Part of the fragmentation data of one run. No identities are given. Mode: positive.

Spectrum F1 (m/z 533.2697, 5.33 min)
111.0415   19, 115.0734   48, 201.1102   16, 273.1681   60, 274.1698   15, 315.1784   100, 316.1822   19, 401.2150   67, 473.2731   14, 515.2787   23

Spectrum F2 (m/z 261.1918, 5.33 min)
127.1055   9, 145.1207   9, 147.1021   11, 153.0864   12, 171.0291   11, 171.0655   10, 185.1491   100, 186.1581   14, 224.0722   11, 259.0932   13

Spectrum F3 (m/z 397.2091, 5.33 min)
105.0313   29, 123.0399   5, 129.0523   7, 177.0888   100, 178.0941   10, 201.1106   10, 257.1420   4, 273.1685   23, 274.1739   5, 377.1921   8

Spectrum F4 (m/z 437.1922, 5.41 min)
133.1044   62, 149.0612   95, 151.0711   65, 337.1035   73, 340.1826   65, 357.1095   70, 395.1823   81, 417.0767   73, 435.1925   68, 435.2722   100

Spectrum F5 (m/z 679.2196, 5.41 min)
105.0311   3, 295.1855   2, 337.1021   73, 338.1061   19, 339.1132   3, 363.1407   3, 365.1338   100, 366.1344   23, 367.1421   3, 373.0213   2

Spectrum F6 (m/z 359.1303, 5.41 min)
105.0319   42, 106.0353   9, 149.0582   100, 150.0610   10, 151.0606   3, 163.0742   47, 164.0768   6, 209.1537   2, 285.0504   2, 357.1032   2

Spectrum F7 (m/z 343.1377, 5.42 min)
105.0311   41, 106.0356   7, 149.0603   4, 163.0731   100, 164.0773   18, 167.1050   6, 177.0986   4, 270.1029   4, 320.1422   4, 323.1697   4

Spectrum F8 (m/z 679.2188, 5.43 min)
139.1115   2, 261.1310   3, 319.1898   3, 337.1025   54, 338.1079   15, 339.1022   3, 365.1336   100, 366.1364   21, 367.1393   3, 637.2516   3

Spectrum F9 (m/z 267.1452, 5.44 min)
105.0316   31, 106.0348   3, 145.1195   2, 149.0244   2, 149.0587   100, 150.0599   12, 153.0914   2, 163.0740   2, 163.1096   2, 265.2401   2

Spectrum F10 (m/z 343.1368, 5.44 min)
105.0309   56, 109.0983   6, 125.0595   8, 162.9953   6, 163.0735   100, 164.0771   18, 170.0918   6, 194.1151   6, 244.1168   6, 340.2499   8

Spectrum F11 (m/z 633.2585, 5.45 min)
112.1214   10, 281.2444   19, 289.1389   70, 290.1392   20, 299.2571   11, 337.1019   35, 338.0974   11, 365.1339   100, 366.1368   23, 631.3514   12

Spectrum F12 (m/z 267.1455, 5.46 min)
104.0797   2, 105.0325   38, 106.0370   4, 117.0673   2, 149.0582   100, 150.0610   12, 187.9816   2, 201.1627   2, 265.1009   2, 265.1740   2

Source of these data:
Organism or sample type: Homo sapiens
Acquired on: maXis
Run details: material: skin swab
Study: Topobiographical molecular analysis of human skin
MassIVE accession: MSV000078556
